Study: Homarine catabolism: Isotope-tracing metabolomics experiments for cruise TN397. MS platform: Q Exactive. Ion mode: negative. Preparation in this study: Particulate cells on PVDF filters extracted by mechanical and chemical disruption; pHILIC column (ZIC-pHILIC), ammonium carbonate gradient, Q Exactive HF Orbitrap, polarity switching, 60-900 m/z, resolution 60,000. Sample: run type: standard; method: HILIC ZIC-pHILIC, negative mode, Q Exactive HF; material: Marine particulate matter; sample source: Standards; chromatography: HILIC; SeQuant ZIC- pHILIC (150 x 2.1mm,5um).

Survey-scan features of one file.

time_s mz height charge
748 76.003 1.2e5 -
748 152.046 1.2e5 -
748 146.054 7.8e4 -
748 93.019 6.6e4 -
748 151.051 6.4e4 -
748 152.970 5.3e4 -
748 169.051 5.2e4 -
748 125.071 5.0e4 -
748 117.928 3.6e4 -
749 61.115 2.6e5 -
749 115.014 6.3e4 -
751 112.998 1.4e5 -
751 214.081 9.4e4 -
751 93.045 7.7e4 -
751 196.062 6.4e4 -
751 199.062 5.6e4 -
751 155.035 4.3e4 -
751 226.881 3.9e4 -
752 61.004 8.1e4 -
752 116.034 7.4e4 -
752 169.098 4.3e4 -
752 132.019 4.0e4 -
753 239.017 4.1e5 -
753 82.960 8.3e4 -
753 61.043 6.9e4 -
754 283.637 4.4e4 -
755 278.997 3.6e4 -
756 271.105 2.3e5 -
757 95.979 4.3e5 -
757 112.014 6.0e4 -
757 115.006 4.7e4 -
758 235.954 5.8e4 -
758 196.062 5.2e4 -
758 85.040 4.3e4 -
762 115.014 4.6e4 -
764 61.027 1.1e5 -
764 228.070 7.1e4 -
764 230.105 5.0e4 -
764 159.030 4.3e4 -
764 206.952 6.5e4 -
764 96.044 3.7e4 -
765 61.001 5.2e5 -
765 93.045 6.9e4 -
765 185.083 6.5e4 -
765 117.091 5.2e4 -
767 179.057 6.5e4 -
768 103.039 4.4e5 -
768 172.976 1.8e5 -
768 61.027 1.2e5 -
769 156.999 2.8e5 -
769 61.005 1.0e5 -
769 125.071 6.2e4 -
770 139.000 1.3e5 -
770 788.933 7.6e4 -
771 788.896 7.6e4 -
772 74.032 2.0e5 -
772 191.093 1.1e5 -
772 116.034 8.5e4 -
773 134.035 5.0e5 -
773 117.084 1.9e5 -
773 107.037 8.9e4 -
773 213.089 8.7e4 -
773 211.912 4.8e4 -
774 61.998 1.5e5 -
774 225.089 8.9e4 -
774 230.105 7.9e4 -
774 196.991 5.0e4 -
775 90.009 3.6e5 -
775 196.062 7.5e4 -
775 155.036 5.9e4 -
775 214.989 5.5e4 -
777 94.963 4.0e4 -
778 102.027 1.6e5 -
778 194.905 7.2e4 -
778 135.970 4.9e4 -
779 102.055 8.5e4 -
779 117.091 4.6e4 -
779 149.054 4.5e4 -
780 184.994 6.1e4 -
781 223.074 4.0e4 -
782 61.002 1.8e5 -
783 61.036 1.4e5 -
784 90.009 4.0e5 -
784 123.030 6.7e4 -
784 152.970 4.1e4 -
785 61.027 8.2e4 -
785 143.035 7.3e4 -
785 119.043 4.6e4 -
786 146.071 2.7e5 -
786 113.035 2.1e5 -
786 138.030 1.2e5 -
786 135.067 1.2e5 -
786 162.078 1.2e5 -
786 213.089 8.1e4 -
786 196.062 7.8e4 -
786 96.019 7.0e4 -
786 180.077 6.8e4 -
786 149.082 5.6e4 -
786 157.011 5.4e4 -
786 109.051 5.3e4 -
786 124.059 4.9e4 -
786 126.066 4.6e4 -
786 149.035 4.3e4 -
787 96.984 6.5e4 -
787 283.637 3.6e4 -
788 94.004 1.3e5 -
788 141.066 5.1e4 -
788 92.013 4.4e4 -
789 61.016 3.2e5 -
789 172.051 6.4e4 -
789 68.024 6.3e4 -
789 96.044 5.3e4 -
789 164.057 5.2e4 -
789 80.024 5.2e4 -
789 122.054 4.4e4 -
789 172.070 4.3e4 -
789 132.039 4.0e4 -
790 112.039 9.3e4 -
791 109.941 5.4e4 -
791 229.085 4.8e4 -
792 271.105 4.6e4 -
792 114.055 4.0e4 -
793 156.942 6.4e4 -
794 134.046 1.1e5 -
794 84.044 8.2e4 -
794 180.958 6.5e4 -
794 205.159 5.8e4 -
794 66.017 5.7e4 -
794 91.039 5.0e4 -
794 112.003 3.6e4 -
794 188.954 5.1e4 -
794 80.011 4.7e4 -
794 171.138 4.4e4 -
796 135.038 5.6e4 -
798 135.970 4.3e4 -
799 61.027 1.2e5 -
799 255.100 5.0e4 -
799 226.879 4.1e4 -
801 191.975 5.9e4 -
801 162.030 5.9e4 -
801 237.089 5.7e4 -
801 92.013 4.2e4 -
802 172.062 2.5e5 -
802 148.062 8.4e4 -
802 125.071 7.2e4 -
802 243.100 7.2e4 -
802 149.035 6.9e4 -
802 215.094 6.5e4 -
802 201.089 6.3e4 -
802 218.104 5.3e4 -
802 203.057 5.0e4 -
802 119.048 4.2e4 -
803 122.071 6.7e4 -
803 147.056 6.2e4 -
803 109.003 5.2e4 -
803 131.061 4.1e4 -
803 121.003 4.0e4 -
804 192.972 5.2e4 -
804 131.043 5.1e4 -
804 134.054 5.0e4 -
804 149.082 4.5e4 -
805 291.109 3.5e5 -
805 137.940 1.5e5 -
805 93.000 4.3e4 -
805 180.958 4.3e4 -
805 100.998 4.1e4 -
806 61.001 4.6e5 -
806 135.944 3.8e5 -
806 93.028 8.2e4 -
806 211.074 7.5e4 -
806 165.041 6.9e4 -
806 167.057 6.2e4 -
806 230.105 6.0e4 -
806 226.073 4.9e4 -
806 118.004 4.4e4 -
806 117.091 4.2e4 -
807 177.078 2.6e5 -
807 71.013 2.0e5 -
807 216.089 1.5e5 -
807 141.066 5.7e4 -
807 182.047 5.6e4 -
807 119.043 5.4e4 -
807 115.006 4.5e4 -
807 199.170 4.1e4 -
807 83.993 3.6e4 -
808 137.035 1.9e5 -
808 152.046 1.5e5 -
809 96.032 4.1e4 -
810 82.048 4.3e4 -
811 177.041 6.2e4 -
811 203.057 5.3e4 -
811 185.046 3.8e4 -
812 99.055 5.3e4 -
812 164.057 4.6e4 -
812 137.071 3.9e4 -
813 136.014 4.4e4 -
814 86.024 5.0e5 -
814 76.003 2.8e5 -
814 135.067 1.7e5 -
814 140.046 1.6e5 -
814 164.065 7.4e4 -
814 92.026 6.3e4 -
814 135.038 6.3e4 -
814 199.073 5.4e4 -
814 156.041 5.0e4 -
814 157.011 5.0e4 -
814 123.038 4.6e4 -
814 119.048 4.4e4 -
814 80.011 4.1e4 -
814 124.003 3.7e4 -
815 259.023 3.1e5 -
815 134.071 1.9e5 -
815 306.092 1.3e5 -
815 203.093 9.5e4 -
815 85.003 6.3e4 -
815 218.105 6.0e4 -
815 115.005 4.7e4 -
816 123.030 6.2e4 -
816 146.046 5.6e4 -
816 109.941 5.6e4 -
816 92.013 5.4e4 -
816 232.084 5.3e4 -
816 219.088 4.6e4 -
816 241.084 4.5e4 -
816 220.084 4.1e4 -
818 69.016 5.0e4 -
820 96.969 4.8e5 -
820 61.036 9.9e4 -
820 115.006 7.6e4 -
820 152.039 6.0e4 -
820 103.029 4.8e4 -
820 127.014 4.1e4 -
821 92.032 1.5e5 -
821 178.073 4.3e4 -
821 135.970 4.1e4 -
821 154.947 3.9e4 -
821 226.880 3.9e4 -
821 256.947 3.7e4 -
822 123.067 6.5e4 -
822 102.019 4.1e4 -
823 137.940 1.8e5 -
823 157.011 5.7e4 -
823 187.081 5.2e4 -
824 108.032 6.0e4 -
824 131.043 4.7e4 -
824 99.055 4.7e4 -
824 144.019 4.2e4 -
825 109.051 4.6e4 -
825 228.070 4.0e4 -
826 108.056 2.1e5 -
826 161.083 1.6e5 -
826 138.030 1.5e5 -
826 115.006 7.3e4 -
826 239.105 6.6e4 -
826 123.030 5.1e4 -
826 215.094 4.3e4 -
826 148.070 4.2e4 -
826 139.062 3.9e4 -
827 96.976 1.3e5 -
827 80.916 9.8e4 -
827 237.124 5.7e4 -
827 213.089 4.7e4 -
828 66.017 6.7e4 -
828 149.035 6.5e4 -
828 80.011 3.7e4 -
829 191.975 6.5e4 -
829 192.972 4.6e4 -
830 140.965 1.3e5 -
831 138.066 3.2e5 -
831 214.081 8.4e4 -
831 201.089 4.5e4 -
832 109.003 4.1e4 -
833 289.116 2.7e5 1
833 112.051 5.6e4 -
833 165.041 5.4e4 -
833 83.032 5.0e4 -
833 119.043 4.3e4 -
834 95.979 1.8e5 -
835 96.969 4.8e5 -
835 228.070 6.0e4 -
836 61.027 1.1e5 -
836 61.036 9.6e4 -
836 153.066 3.6e4 -
836 187.081 3.6e4 -
837 115.014 9.0e4 -
837 139.062 5.7e4 -
837 229.084 5.5e4 -
837 103.029 5.0e4 -
837 153.030 4.6e4 -
838 83.993 4.7e4 -
839 94.963 4.0e4 -
840 109.051 4.7e4 -
840 107.060 3.7e4 -
841 111.055 4.6e5 -
841 73.016 3.5e5 -
841 94.040 1.0e5 -
841 149.082 4.2e4 -
842 98.035 1.5e5 -
842 79.029 1.3e5 -
842 117.091 3.6e4 -
844 180.958 5.2e4 -
844 192.089 3.6e4 -
845 167.057 5.5e4 -
845 126.019 3.6e4 -
846 123.019 1.5e5 -
846 174.067 1.2e5 -
846 190.062 5.9e4 -
846 92.013 5.3e4 -
846 158.054 5.0e4 -
847 93.020 5.6e4 -
847 134.046 4.8e4 -
847 215.094 4.3e4 -
848 119.048 4.8e4 -
848 227.105 3.9e4 -
849 172.051 5.7e4 -
849 203.057 4.7e4 -
849 109.941 3.7e4 -
850 61.001 4.8e5 -
850 190.073 1.8e5 -
850 158.046 1.4e5 -
850 200.094 1.0e5 -
850 94.040 9.4e4 -
850 229.084 6.1e4 -
850 237.089 6.0e4 -
850 185.046 5.9e4 -
850 242.105 5.9e4 -
850 168.077 5.5e4 -
850 226.073 4.9e4 -
850 153.030 4.0e4 -
851 89.013 3.0e5 -
851 125.035 2.9e5 -
851 144.056 2.7e5 -
851 146.072 2.3e5 -
851 202.073 1.7e5 -
851 201.078 1.5e5 -
851 94.004 1.5e5 -
851 165.078 1.3e5 -
851 210.078 1.2e5 -
851 174.078 9.2e4 -
851 213.089 8.5e4 -
851 176.046 7.7e4 -
851 100.998 5.3e4 -
851 157.011 5.0e4 -
851 124.014 4.6e4 -
852 169.051 7.8e4 -
852 85.003 6.0e4 -
852 155.045 4.8e4 -
854 156.942 6.6e4 -
854 187.073 4.5e4 -
855 140.046 1.8e5 -
855 218.068 4.7e4 -
855 135.038 4.2e4 -
856 147.067 3.6e5 -
856 121.040 3.5e5 -
856 149.046 2.9e5 -
856 119.024 2.1e5 -
856 120.019 1.7e5 -
856 135.030 1.5e5 -
856 156.056 1.3e5 -
856 115.029 1.2e5 -
856 228.089 1.2e5 -
856 147.030 1.1e5 -
856 137.046 1.1e5 -
856 95.060 1.1e5 -
856 154.061 1.0e5 -
856 204.089 9.7e4 -
856 146.054 9.6e4 -
856 176.082 8.6e4 -
856 158.072 8.4e4 -
856 176.057 7.8e4 -
856 147.056 7.3e4 -
856 200.057 7.2e4 -
856 172.070 7.1e4 -
856 137.071 6.2e4 -
856 108.032 6.1e4 -
856 151.070 5.9e4 -
856 255.100 5.9e4 -
856 256.947 5.7e4 -
856 178.073 5.3e4 -
856 240.089 5.2e4 -
856 139.062 4.6e4 -
857 157.051 4.8e5 -
857 99.019 4.2e5 -
857 186.078 3.4e5 -
857 111.019 2.8e5 -
857 116.024 2.7e5 -
857 98.966 2.1e5 -
857 160.062 1.3e5 -
857 155.036 7.4e4 -
857 230.105 5.9e4 -
857 99.055 5.8e4 -
857 170.047 5.3e4 -
857 168.041 5.1e4 -
857 144.019 4.3e4 -
858 66.017 6.2e4 -
858 224.094 5.5e4 -
858 207.088 5.4e4 -
858 134.046 4.2e4 -
858 76.990 2.7e5 -
858 61.036 1.2e5 -
